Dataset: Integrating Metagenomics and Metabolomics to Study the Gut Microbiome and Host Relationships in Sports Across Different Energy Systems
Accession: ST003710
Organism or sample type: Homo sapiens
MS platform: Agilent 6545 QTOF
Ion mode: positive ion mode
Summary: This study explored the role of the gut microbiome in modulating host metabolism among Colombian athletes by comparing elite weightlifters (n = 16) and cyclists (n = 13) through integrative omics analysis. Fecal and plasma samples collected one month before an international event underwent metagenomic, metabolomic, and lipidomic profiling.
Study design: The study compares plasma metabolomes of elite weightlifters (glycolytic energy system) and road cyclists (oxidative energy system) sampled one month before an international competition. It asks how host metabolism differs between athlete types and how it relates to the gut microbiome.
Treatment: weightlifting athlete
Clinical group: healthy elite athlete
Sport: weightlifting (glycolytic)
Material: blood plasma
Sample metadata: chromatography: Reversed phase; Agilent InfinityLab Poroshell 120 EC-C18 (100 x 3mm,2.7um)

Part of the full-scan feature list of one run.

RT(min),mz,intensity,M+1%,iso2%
12.06,280.655,1.6e3,-,-
12.06,889.340,1.5e3,-,-
12.06,838.967,1.4e3,-,-
12.06,1041.673,1.4e3,-,-
12.07,606.308,3.9e3,34,-
12.07,1023.674,3.8e3,-,-
12.07,579.275,3.6e3,-,-
12.07,580.273,3.3e3,49,-
12.07,576.275,2.9e3,-,-
12.07,605.277,2.6e3,-,-
12.07,774.010,1.7e3,-,-
12.07,600.433,1.6e3,-,-
12.07,642.302,1.3e3,-,-
12.07,941.603,1.3e3,-,-
12.07,227.200,1.3e3,-,-
12.09,611.245,3.9e3,56,37
12.09,644.263,3.5e3,-,-
12.09,632.312,2.5e3,-,-
12.09,1054.607,2.5e3,-,-
12.09,627.260,2.1e3,-,-
12.09,831.335,2.0e3,-,-
12.09,240.100,1.9e3,-,-
12.09,614.250,1.5e3,-,-
12.09,798.536,1.2e3,-,-
12.11,277.181,3.4e3,-,-
12.11,428.374,2.8e3,-,-
12.11,679.230,2.2e3,-,-
12.11,476.373,2.1e3,-,-
12.11,660.237,1.4e3,-,-
12.11,262.145,1.4e3,-,-
12.11,787.660,1.4e3,-,-
12.11,836.613,1.3e3,-,-
12.12,417.337,2.5e3,-,-
12.12,327.160,1.3e3,-,-
12.14,480.309,2.6e3,-,-
12.14,414.359,1.4e3,-,-
12.16,119.086,3.0e3,-,-
12.16,496.383,1.3e3,-,-
12.16,814.691,1.2e3,-,-
12.16,102.947,1.2e3,-,-
